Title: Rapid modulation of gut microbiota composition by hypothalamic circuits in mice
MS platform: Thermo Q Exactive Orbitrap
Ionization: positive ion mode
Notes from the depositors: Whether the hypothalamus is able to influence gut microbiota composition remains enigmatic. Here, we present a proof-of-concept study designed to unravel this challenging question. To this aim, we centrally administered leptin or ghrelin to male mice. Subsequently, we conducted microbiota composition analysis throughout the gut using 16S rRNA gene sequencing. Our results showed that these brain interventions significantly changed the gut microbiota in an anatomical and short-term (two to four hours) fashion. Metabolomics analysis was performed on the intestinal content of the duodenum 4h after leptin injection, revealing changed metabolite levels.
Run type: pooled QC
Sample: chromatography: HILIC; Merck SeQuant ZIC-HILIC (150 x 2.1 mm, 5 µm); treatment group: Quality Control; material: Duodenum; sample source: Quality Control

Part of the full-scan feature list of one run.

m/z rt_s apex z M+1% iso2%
146.096 75 2.4e5 - - -
62.060 75 1.7e5 - - -
108.081 75 1.0e5 - - -
373.257 75 6.2e4 - - -
154.123 75 5.3e4 - - -
112.087 75 5.0e4 - - -
137.071 75 4.7e4 - - -
178.159 75 3.4e4 - - -
164.143 75 3.3e4 - - -
85.040 75 3.3e4 - - -
275.142 79 1.0e6 - - -
158.096 79 4.9e5 - - -
60.081 79 2.8e5 - - -
196.133 79 2.6e5 - - -
228.159 79 2.3e5 - - -
227.139 79 1.9e5 - - -
180.102 79 1.7e5 - - -
303.169 79 1.3e5 1 22 -
371.242 79 1.1e5 - - -
123.091 79 9.2e4 - - -
196.097 79 8.3e4 - - -
144.081 79 6.9e4 - - -
150.128 79 5.0e4 - - -
151.087 79 3.2e4 - - -
242.138 82 6.7e5 - - -
256.154 82 2.5e5 - - -
79.990 82 2.4e5 - - -
268.154 82 1.8e5 - - -
174.112 82 1.5e5 - - -
358.233 82 1.2e5 - - -
82.053 82 9.4e4 - - -
293.149 82 6.0e4 - - -
404.264 82 3.8e4 - - -
130.123 82 3.2e4 - - -
170.092 82 2.9e4 - - -
125.107 82 2.7e4 - - -
71.013 82 2.3e4 - - -
105.042 85 5.4e5 - - -
64.016 85 4.3e5 - - -
186.112 85 3.9e5 - - -
98.060 85 3.6e5 - - -
563.265 85 2.2e5 - - -
83.057 85 1.9e5 - - -
277.119 85 1.4e5 - - -
251.185 85 1.1e5 - - -
133.086 85 9.1e4 - - -
73.084 85 3.3e4 - - -
151.096 89 1.0e6 - - -
238.144 89 9.9e5 - - -
245.149 89 9.4e5 - - -
168.123 89 8.9e5 - - -
424.305 89 8.3e5 - - -
300.201 89 4.6e5 - - -
160.097 89 4.3e5 - - -
212.128 89 4.1e5 - - -
231.134 89 3.0e5 - - -
270.170 89 2.9e5 - - -
214.107 89 2.4e5 - - -
244.154 89 2.4e5 - - -
482.347 89 2.1e5 - - -
297.144 89 2.0e5 - - -
360.195 89 2.0e5 - - -
146.081 89 1.3e5 - - -
158.081 89 1.3e5 - - -
299.138 89 1.1e5 - - -
283.175 89 7.9e4 - - -
369.351 89 6.5e4 - - -
200.128 89 5.1e4 - - -
181.072 89 3.4e4 - - -
279.136 92 7.9e5 1 14 -
149.074 92 7.1e5 - - -
344.227 92 6.6e5 - - -
119.061 92 5.8e5 - - -
342.238 92 5.4e5 - - -
124.076 92 4.1e5 - - -
344.261 92 4.0e5 - - -
80.049 92 3.2e5 - - -
132.066 92 2.5e5 - - -
372.292 92 2.3e5 - - -
328.222 92 2.2e5 - - -
372.249 92 2.0e5 - - -
243.170 92 1.9e5 - - -
203.102 92 1.5e5 - - -
89.071 92 1.4e5 - - -
115.050 92 1.3e5 - - -
344.217 92 1.2e5 - - -
204.123 92 7.3e4 - - -
81.064 92 5.1e4 - - -
97.040 92 4.3e4 - - -
221.103 95 4.4e5 - - -
314.207 95 2.7e5 - - -
282.133 95 2.4e5 - - -
325.212 95 1.7e5 - - -
362.174 95 1.6e5 - - -
240.144 95 1.5e5 - - -
217.118 95 1.2e5 - - -
170.117 98 9.9e5 - - -
246.152 98 7.6e5 1 12 -
152.107 98 6.4e5 - - -
250.159 98 4.6e5 - - -
